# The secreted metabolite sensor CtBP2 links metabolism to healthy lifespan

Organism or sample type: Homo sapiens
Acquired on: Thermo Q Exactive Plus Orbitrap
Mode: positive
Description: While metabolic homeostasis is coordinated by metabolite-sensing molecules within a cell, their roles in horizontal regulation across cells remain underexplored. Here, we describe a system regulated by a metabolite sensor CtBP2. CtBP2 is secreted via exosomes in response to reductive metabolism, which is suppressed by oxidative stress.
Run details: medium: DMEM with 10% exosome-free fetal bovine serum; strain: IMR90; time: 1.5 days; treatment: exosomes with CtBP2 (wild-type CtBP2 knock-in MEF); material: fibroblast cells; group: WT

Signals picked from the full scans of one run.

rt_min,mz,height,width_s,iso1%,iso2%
3.28,520.738,2.4e4,4,-,-
3.28,274.873,2.4e4,4,-,-
3.28,526.757,1.8e4,5,-,-
3.28,442.795,1.7e4,3,-,-
3.28,474.764,1.5e4,4,-,-
3.28,209.057,1.4e4,17,-,-
3.28,853.918,1.3e4,3,-,-
3.28,522.736,1.2e4,5,-,-
3.29,243.099,4.1e4,15,-,-
3.29,239.068,3.6e4,15,16,-
3.29,672.669,2.7e4,5,-,-
3.29,320.857,1.9e4,6,-,-
3.29,101.000,1.8e4,9,-,-
3.29,630.191,1.8e4,4,36,-
3.29,716.647,1.7e4,4,-,-
3.29,880.908,1.6e4,5,-,-
3.29,390.802,1.4e4,4,-,-
3.29,841.091,1.2e4,4,-,-
3.30,210.882,8.2e4,6,-,-
3.30,548.725,4.7e4,5,8,13
3.30,73.330,2.7e4,4,-,-
3.30,176.875,2.0e4,5,-,-
3.30,152.935,1.4e4,5,-,-
3.30,380.802,1.4e4,5,-,-
3.31,743.945,7.5e4,7,13,32
3.31,227.068,3.5e4,17,-,-
3.31,253.083,3.4e4,17,-,-
3.31,213.052,2.8e4,16,-,-
3.31,94.930,2.5e4,7,-,-
3.31,173.057,1.6e4,16,-,-
3.31,441.188,1.5e4,15,30,-
3.31,827.906,1.3e4,5,-,-
3.31,262.852,1.3e4,5,-,-
3.31,306.841,1.3e4,6,-,-
3.32,292.852,1.5e4,2,-,-
3.32,296.841,1.8e4,5,-,-
3.32,225.052,1.3e4,17,-,-
3.33,156.042,1.3e5,15,6,16
3.34,661.982,1.1e5,8,14,3
3.34,197.057,2.3e4,19,-,-
3.36,73.330,3.9e4,6,-,-
3.36,167.013,1.7e4,3,-,-
3.36,132.958,1.4e4,4,-,-
3.40,61.028,1.4e5,2,2,-
3.41,73.065,4.8e4,19,6,-
3.41,69.113,1.7e4,5,-,-
3.42,73.330,3.2e4,5,-,-
3.45,122.924,1.3e5,3,-,-
3.45,150.969,1.3e5,32,2,-
3.45,118.086,7.1e4,8,-,-
3.46,168.979,3.7e4,44,-,-
3.50,206.886,4.8e4,2,-,-
3.50,290.847,4.4e4,2,-,-
3.50,124.922,3.8e4,2,-,-
3.50,292.845,2.0e4,2,-,-
3.50,125.047,1.8e4,2,-,-
3.51,88.095,7.2e4,2,-,-
3.51,204.170,3.3e4,2,9,-
3.51,173.176,3.0e4,2,-,-
3.52,85.089,5.7e4,2,-,-
3.52,167.013,3.3e4,9,-,-
3.52,146.165,2.5e4,1,-,-
3.52,102.617,2.3e4,2,-,-
3.54,73.330,2.2e4,2,-,-
3.54,290.847,1.2e4,2,-,-
3.56,147.168,6.8e4,2,-,-
3.63,118.086,1.0e5,11,-,-
3.63,74.096,5.4e4,7,-,-
3.63,141.091,1.2e4,4,-,-
3.64,167.013,2.7e4,6,5,-
3.65,87.080,3.9e4,18,-,-
3.66,73.065,4.8e4,6,-,-
3.68,141.091,1.3e4,5,-,-
3.71,710.128,1.0e5,2,18,-
3.71,167.013,3.2e4,10,-,-
3.71,160.990,1.3e4,44,-,-
3.71,206.186,1.2e4,2,-,-
3.71,87.092,4.5e4,3,-,-
3.72,156.042,8.0e4,3,-,-
3.72,122.924,7.1e4,2,-,-
3.73,103.123,1.3e4,2,-,-
3.74,132.958,1.3e4,11,-,-
3.79,118.086,1.0e5,7,-,-
3.80,113.060,1.2e4,32,-,-
3.81,205.143,2.0e4,51,-,-
3.83,65.060,1.1e5,4,-,-
3.83,117.138,3.2e4,2,-,-
3.86,141.091,1.4e4,3,-,-
3.88,103.075,1.3e4,67,-,-
3.89,87.080,4.1e4,73,8,-
3.89,69.113,4.0e4,26,-,-
3.90,118.086,1.1e5,8,-,-
3.91,86.096,1.2e4,2,-,-
3.92,74.096,5.6e4,20,-,-
3.92,167.013,3.1e4,10,-,-
3.92,181.987,3.0e4,45,-,-
3.92,87.092,2.1e4,4,-,-
3.93,146.974,1.4e4,57,-,-
3.95,653.071,1.4e4,4,12,-
3.96,118.086,1.1e5,4,-,-
3.97,391.283,2.8e4,43,-,-
3.97,215.128,1.9e4,50,-,-
3.97,624.033,1.6e4,45,-,-
3.99,65.060,1.4e5,6,-,-
4.02,157.086,1.4e4,29,-,-
4.03,77.023,1.6e4,56,-,-
4.03,141.091,1.5e4,6,-,-
4.03,111.011,1.5e4,38,-,-
4.04,201.112,1.4e4,57,-,-
4.05,74.096,5.5e4,30,-,-
4.06,118.086,1.1e5,4,-,-
4.07,84.960,4.0e4,44,-,-
4.09,125.986,1.1e5,2,-,-
4.09,193.002,7.3e4,2,-,-
4.09,106.963,4.3e4,2,-,-
4.09,124.973,4.0e4,2,-,-
4.09,198.958,3.9e4,2,-,-
4.09,190.002,3.3e4,2,-,-
4.09,161.012,2.7e4,2,-,-
4.09,144.981,2.6e4,2,-,-
4.09,191.022,2.3e4,2,-,-
4.09,162.007,2.3e4,2,-,-
4.09,177.007,2.0e4,2,-,-
4.09,179.022,2.0e4,2,-,-
4.09,182.005,1.8e4,2,-,-
4.09,87.956,1.7e4,2,-,-
4.09,705.980,1.5e4,2,-,-
4.09,71.952,1.4e4,2,-,-
4.09,192.018,1.3e4,2,-,-
4.09,142.984,1.3e4,2,-,-
4.09,184.997,6.4e4,2,-,-
4.09,100.028,5.5e4,2,-,-
4.09,170.979,4.9e4,2,-,-
4.09,183.017,4.6e4,3,-,-
4.09,211.012,3.0e4,2,-,-
4.09,113.036,2.8e4,2,-,-
4.09,199.012,2.0e4,2,-,-
4.09,157.000,2.0e4,2,-,-
4.09,207.017,1.7e4,2,-,-
4.09,184.995,1.6e4,3,-,-
4.09,132.958,1.5e4,20,-,-
4.09,216.968,1.4e4,2,-,-
4.10,222.170,1.3e4,33,-,-
4.12,111.011,1.4e4,12,-,-
4.12,113.059,1.4e4,14,-,-
4.12,218.138,1.3e4,11,-,-
4.13,69.113,4.7e4,4,-,-
4.14,167.013,2.7e4,5,-,-
4.15,101.060,1.3e4,54,-,-
4.15,156.042,3.9e4,4,-,-
4.15,243.099,1.3e4,7,-,-
4.18,153.007,7.5e4,2,-,-
4.18,138.991,7.2e4,2,-,-
4.18,102.970,7.0e4,2,-,-
4.18,120.981,6.5e4,2,-,-
4.18,134.996,3.9e4,2,-,-
4.18,181.002,3.9e4,2,-,-
4.18,168.979,3.5e4,11,-,-
4.18,167.013,2.6e4,6,-,-
4.18,164.984,2.5e4,6,-,-
4.18,148.976,2.2e4,2,-,-
4.18,146.996,1.3e4,2,-,-
4.18,136.953,1.2e4,10,-,-
4.19,83.085,1.3e4,122,-,-
4.21,141.091,1.5e4,3,-,-
4.22,218.186,5.7e4,2,11,-
4.22,109.597,3.0e4,2,-,-
4.23,133.133,4.0e4,2,-,-
4.23,73.330,1.3e4,4,-,-
4.24,141.091,1.3e4,2,-,-
4.25,115.075,1.3e4,50,-,-
4.27,623.032,1.1e5,45,-,-
4.27,167.013,2.6e4,2,-,-
4.27,157.086,1.2e4,11,-,-
4.28,118.086,1.1e5,11,6,-
4.29,177.134,1.2e5,2,6,-
4.30,702.862,1.2e5,2,11,3
4.30,532.894,1.1e5,2,7,-
4.30,600.882,7.4e4,2,7,-
4.30,668.870,5.1e4,2,12,-
4.30,838.835,4.8e4,2,15,-
4.30,159.967,3.2e4,3,-,-
4.30,533.396,2.5e4,2,33,-
4.30,872.830,2.3e4,2,-,-
4.30,499.402,2.3e4,2,-,-
4.30,264.928,1.7e4,3,-,-
4.30,635.377,1.6e4,2,94,-
4.30,669.371,1.6e4,2,-,-
4.30,160.968,1.4e4,3,-,-
4.30,601.383,1.3e4,3,40,-
4.30,793.511,1.2e4,3,-,-
4.31,464.907,8.8e4,2,8,-
4.31,770.849,5.8e4,2,13,-
4.31,736.856,3.8e4,2,15,-
4.31,711.997,3.7e4,4,14,-
4.31,88.112,3.2e4,10,-,-
4.31,804.843,3.0e4,2,17,-
4.31,181.083,3.0e4,6,-,-
4.31,256.962,2.2e4,3,-,-
4.31,157.083,2.2e4,6,8,-
4.31,198.956,2.1e4,3,-,-
4.31,224.128,2.0e4,17,18,-
4.31,128.953,2.0e4,3,-,-
4.31,567.390,1.7e4,3,-,-
4.31,141.088,1.5e4,5,-,-
4.31,413.266,1.3e4,5,34,-
4.31,193.083,1.3e4,7,-,-
4.31,725.525,1.2e4,2,-,-
4.31,574.875,1.2e4,3,-,-
4.32,506.887,1.4e4,3,-,-
4.33,242.925,1.4e5,3,-,-
4.33,310.912,4.9e4,3,-,-
4.33,378.899,4.5e4,3,-,-
4.33,174.938,3.5e4,4,-,-
4.33,446.887,3.3e4,3,-,-
4.33,237.109,2.8e4,6,13,-
4.33,197.078,2.7e4,6,10,-
4.33,223.094,2.5e4,5,13,-
4.33,514.874,2.2e4,2,-,-
4.33,582.862,1.3e4,2,-,-
4.34,211.094,3.5e4,6,10,-
4.34,425.214,1.2e4,5,27,-
4.35,667.086,1.1e5,5,15,-
4.35,85.026,1.0e5,6,2,-
4.35,140.068,7.4e4,5,6,-
4.35,227.125,4.0e4,6,-,-
4.35,71.555,1.2e4,5,-,-
4.35,117.016,2.9e4,6,-,-
4.36,167.013,2.1e4,4,-,-
4.36,183.062,1.2e4,6,-,-
4.37,69.113,2.6e4,4,-,-
4.37,73.330,1.3e4,4,-,-
4.39,148.014,1.5e5,3,15,-
4.39,410.923,7.4e4,2,-,-
4.39,161.066,7.1e4,2,-,-
4.39,300.973,5.9e4,2,-,-
4.39,73.065,5.4e4,79,-,-
4.39,103.012,4.9e4,3,-,-
4.39,129.020,4.7e4,3,-,-
4.39,412.920,4.3e4,2,-,-
4.39,328.968,3.7e4,2,-,-
4.39,145.034,3.5e4,3,-,-
4.39,132.014,3.5e4,4,-,-
4.39,201.973,3.4e4,2,-,-
4.39,159.050,3.2e4,3,-,-
4.39,156.014,3.0e4,2,-,-
4.39,202.970,2.9e4,2,-,-
4.39,149.002,2.6e4,2,-,-
4.39,123.050,2.1e4,4,-,-
4.39,116.142,2.0e4,2,-,-
4.39,690.001,2.0e4,2,-,-
4.39,129.003,1.7e4,2,-,-
4.39,188.040,1.5e4,3,-,-
4.40,200.972,1.3e5,3,-,-
4.40,214.988,1.3e5,2,24,36
4.40,115.988,1.0e5,3,-,-
4.40,110.009,1.0e5,3,10,17
4.40,318.984,1.0e5,2,-,-
4.40,182.961,9.4e4,3,-,-
4.40,360.994,7.3e4,2,-,-
4.40,277.025,6.7e4,3,-,-
4.40,167.058,6.0e4,2,-,-
4.40,414.954,5.6e4,2,-,-
4.40,400.938,4.5e4,3,-,-
4.40,91.024,4.4e4,3,-,-
4.40,251.009,4.4e4,2,-,-
4.40,446.445,4.4e4,2,72,-
4.40,123.020,4.0e4,3,-,-
4.40,338.972,4.0e4,2,58,-
4.40,161.029,3.7e4,4,-,-
4.40,166.061,3.4e4,2,-,-
4.40,320.981,3.3e4,2,-,-
4.40,445.945,3.1e4,2,-,-
4.40,460.959,3.0e4,2,-,-
4.40,241.999,2.7e4,3,-,-
4.40,330.965,2.5e4,2,-,-
4.40,256.015,2.5e4,3,-,-
4.40,163.976,2.3e4,3,-,-
4.40,173.066,2.3e4,2,-,-
4.40,183.962,2.3e4,2,-,-
4.40,264.949,2.2e4,3,-,-
4.40,73.013,2.1e4,2,-,-
4.40,583.892,1.9e4,2,-,-
4.40,279.022,1.7e4,2,-,-
4.40,96.935,1.4e4,4,-,-
4.40,190.988,1.4e4,3,-,-
4.41,332.963,1.4e5,3,31,-
4.41,263.009,1.2e5,3,24,24
4.41,163.045,9.5e4,4,12,19
4.41,304.968,9.0e4,2,-,-
4.41,160.045,8.8e4,4,-,-
4.41,61.028,7.9e4,17,-,-
4.41,146.030,7.5e4,4,13,20
4.41,305.969,4.4e4,2,-,-
4.41,661.982,3.7e4,21,-,-
4.41,445.447,3.3e4,2,-,-
4.41,306.966,3.3e4,2,-,-
4.41,222.978,3.1e4,3,-,-
4.41,239.068,2.5e4,5,-,-
4.41,387.956,2.3e4,2,-,-
4.41,248.994,1.9e4,3,-,-
4.41,177.060,1.9e4,4,-,-
4.41,102.970,1.4e4,4,-,-
4.41,113.059,1.4e4,5,-,-
4.41,86.990,1.3e4,4,-,-
4.41,86.991,1.2e4,3,-,-
4.41,193.055,1.4e5,4,12,15
4.41,179.003,1.2e5,2,11,15
4.41,150.030,8.8e4,4,8,-
4.41,182.980,5.6e4,5,-,-
4.41,160.993,4.6e4,3,-,-
4.41,177.024,4.4e4,4,13,29
4.41,174.024,4.1e4,4,-,-
4.41,307.035,3.0e4,3,-,-
4.41,101.007,2.5e4,4,-,-
4.41,174.061,1.8e4,4,-,-
4.41,191.040,1.6e4,4,-,-
4.41,273.118,1.5e4,3,-,-
4.41,116.143,1.5e4,4,-,-
4.41,122.003,1.4e4,4,-,-
4.41,191.076,1.4e4,5,-,-
4.41,130.965,1.3e4,3,-,-
4.41,162.043,1.3e4,4,-,-
4.41,708.013,1.2e4,2,-,-
4.42,660.988,9.7e4,12,-,-
4.42,196.996,3.4e4,4,-,-
4.42,227.068,1.7e4,6,-,-
4.42,175.045,1.6e4,4,-,-
4.42,213.052,1.5e4,7,-,-
4.42,250.933,1.3e4,4,-,-
4.43,253.083,1.6e4,6,-,-
4.43,87.092,1.5e4,9,-,-
4.44,200.991,1.2e4,3,-,-
4.45,166.986,1.2e4,2,-,-
4.46,69.112,2.0e4,2,-,-
4.49,85.026,1.8e4,18,-,-
4.51,74.096,5.3e4,11,-,-
4.51,73.330,1.9e4,6,-,-
4.53,644.010,2.9e4,19,-,-
4.55,84.960,7.1e4,3,-,-
4.55,156.042,5.3e4,2,6,9
4.55,168.979,4.4e4,35,4,-
4.55,138.107,3.5e4,2,-,-
4.55,164.984,3.4e4,14,-,-
4.55,122.924,2.8e4,3,-,-
4.55,86.993,2.5e4,2,-,-
4.55,132.958,2.5e4,11,-,-
4.55,166.986,2.4e4,5,-,-
4.55,73.330,2.1e4,6,-,-
4.55,177.134,1.9e4,2,-,-
4.55,191.972,1.6e4,8,-,-
4.55,243.099,1.5e4,3,-,-
4.55,122.974,1.4e4,3,-,-
4.55,140.068,1.3e4,8,-,-
4.56,149.972,3.7e4,2,-,-
4.56,167.982,1.9e4,3,-,-
4.57,140.952,7.6e4,2,-,-
4.58,178.970,7.2e4,2,19,66
4.58,142.949,5.1e4,2,-,-
4.58,204.968,3.6e4,2,-,-
4.58,190.989,3.3e4,2,-,-
4.58,188.973,2.9e4,2,-,-
4.58,170.963,2.7e4,2,-,-
4.58,144.947,2.7e4,2,-,-
4.58,146.944,2.2e4,2,-,-
4.58,190.952,2.2e4,2,-,-
4.58,206.965,1.9e4,2,-,-
4.58,192.986,1.8e4,2,-,-
4.58,190.970,1.5e4,2,-,-
4.58,186.958,1.4e4,2,-,-
4.58,194.985,1.4e4,2,-,-
4.58,192.969,1.2e4,2,-,-
4.58,192.949,1.2e4,2,-,-
4.60,170.979,2.8e4,2,-,-
4.60,152.969,2.6e4,3,-,-
4.60,184.995,2.2e4,3,-,-
4.60,106.964,1.2e4,3,-,-
4.60,172.975,1.2e4,3,-,-
4.62,119.019,5.6e4,4,-,-
4.62,152.110,1.5e4,3,17,-
4.64,142.589,2.4e4,4,-,-
4.64,182.995,1.3e4,11,-,-
4.67,169.097,3.7e4,2,-,-
4.67,167.013,2.7e4,16,-,-
4.68,69.113,4.3e4,9,-,-
4.68,156.592,2.2e4,2,-,-
4.73,144.102,1.1e5,2,-,-
4.73,81.068,3.2e4,2,-,-
4.73,163.132,1.6e4,3,-,-
4.73,147.071,3.2e4,2,-,-
4.73,199.084,3.0e4,2,-,-
4.73,156.592,2.8e4,2,-,-
4.73,161.124,2.5e4,2,-,-
4.73,101.107,1.3e4,2,-,-
4.74,163.144,3.0e4,3,-,-
4.74,131.154,1.9e4,4,10,-
4.75,147.149,5.8e4,5,-,-
4.77,113.060,1.4e4,15,-,-
4.79,69.113,4.8e4,7,-,-
4.79,167.013,3.3e4,9,-,-
